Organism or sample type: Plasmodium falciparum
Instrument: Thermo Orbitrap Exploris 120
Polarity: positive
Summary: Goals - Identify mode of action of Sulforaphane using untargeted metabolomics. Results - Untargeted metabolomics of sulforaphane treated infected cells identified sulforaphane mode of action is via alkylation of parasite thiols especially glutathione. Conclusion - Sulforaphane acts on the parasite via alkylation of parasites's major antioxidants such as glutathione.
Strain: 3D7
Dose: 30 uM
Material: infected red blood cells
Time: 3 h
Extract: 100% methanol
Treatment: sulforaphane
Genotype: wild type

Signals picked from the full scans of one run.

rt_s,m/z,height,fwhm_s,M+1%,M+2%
1063,356.243,2.9e5,11,-,-
1063,165.055,2.8e5,5,-,-
1063,139.050,2.4e5,11,-,-
1064,226.180,2.2e6,14,-,-
1064,277.180,8.5e5,7,20,-
1064,459.272,5.2e5,10,22,-
1064,295.190,4.1e5,6,-,-
1064,526.372,6.2e5,37,-,-
1064,503.298,5.3e5,13,-,-
1064,547.324,3.4e5,6,-,-
1064,420.297,3.0e5,19,-,-
1064,382.780,2.7e5,5,-,-
1066,223.097,9.5e5,15,-,-
1066,332.280,3.1e5,5,-,-
1067,149.023,1.6e6,10,-,-
1067,324.217,1.4e6,7,21,-
1067,238.180,9.1e5,13,-,-
1067,300.265,6.6e5,10,-,-
1067,304.248,4.2e5,8,-,-
1067,199.169,3.7e5,9,-,-
1067,372.066,3.4e5,6,-,-
1067,438.369,3.1e5,7,-,-
1067,299.233,2.9e5,8,-,-
1068,278.211,2.6e6,11,17,-
1068,192.138,2.1e6,13,19,-
1068,329.005,2.0e6,9,-,-
1068,327.008,1.9e6,11,-,-
1068,222.149,1.3e6,12,-,-
1068,323.270,1.0e6,8,-,-
1068,197.128,1.0e6,9,-,-
1068,228.196,8.6e5,12,-,-
1068,290.186,8.3e5,11,-,-
1068,343.154,8.3e5,7,-,-
1068,244.191,8.2e5,11,-,-
1068,542.395,7.8e5,10,-,-
1068,253.191,6.1e5,14,-,-
1068,227.165,6.1e5,20,-,-
1068,163.075,6.1e5,6,-,-
1068,223.181,5.5e5,11,-,-
1068,340.242,5.4e5,10,-,-
1068,331.002,5.2e5,10,-,-
1068,350.268,5.2e5,13,-,-
1068,158.154,5.1e5,9,-,-
1068,644.316,5.0e5,6,-,-
1068,360.181,4.5e5,6,-,-
1068,388.212,4.4e5,7,-,-
1068,295.238,4.4e5,15,-,-
1068,198.185,4.2e5,4,-,-
1068,374.063,4.2e5,6,-,-
1068,353.207,4.0e5,7,-,-
1068,294.206,3.9e5,14,-,-
1068,298.274,3.8e5,7,-,-
1068,263.212,3.6e5,6,-,-
1068,183.113,3.5e5,7,-,-
1068,205.086,3.5e5,9,-,-
1068,316.284,3.3e5,11,-,-
1068,351.251,3.1e5,9,-,-
1068,239.176,3.1e5,7,-,-
1068,209.154,3.0e5,6,-,-
1068,250.119,2.6e5,8,-,-
1068,255.232,2.6e5,10,-,-
1069,616.177,1.3e6,14,-,-
1069,243.207,1.2e6,15,-,-
1069,228.149,1.2e6,7,-,-
1069,208.170,1.1e6,20,-,-
1069,230.248,9.9e5,27,-,-
1069,292.191,7.6e5,13,-,-
1069,177.055,7.1e5,8,-,-
1069,272.258,6.9e5,7,-,-
1069,194.154,6.7e5,18,-,-
1069,247.227,5.6e5,7,-,-
1069,254.175,5.3e5,11,-,-
1069,220.133,5.2e5,13,-,-
1069,288.253,5.0e5,15,-,-
1069,296.258,4.9e5,16,-,-
1069,216.196,4.3e5,7,-,-
1069,270.243,4.0e5,12,-,-
1069,173.165,3.9e5,8,-,-
1069,411.322,3.7e5,9,-,-
1069,298.249,3.4e5,10,-,-
1069,343.332,3.4e5,7,-,-
1069,242.212,2.9e5,7,-,-
1069,200.165,2.9e5,7,-,-
1069,269.211,2.9e5,13,-,-
1069,526.432,2.7e5,6,-,-
1069,196.133,2.6e5,11,-,-
1070,428.276,1.7e6,10,27,-
1070,383.218,1.6e6,21,18,-
1070,286.310,9.0e5,16,-,-
1070,216.232,8.0e5,14,-,-
1070,365.207,6.8e5,31,-,-
1070,243.170,6.4e5,37,-,-
1070,403.233,6.1e5,16,-,-
1070,280.264,5.5e5,11,-,-
1070,212.165,5.1e5,20,-,-
1070,526.874,4.7e5,24,-,-
1070,342.077,4.7e5,13,-,-
1070,236.164,4.6e5,8,-,-
1070,224.164,4.4e5,16,-,-
1070,342.265,4.0e5,15,-,-
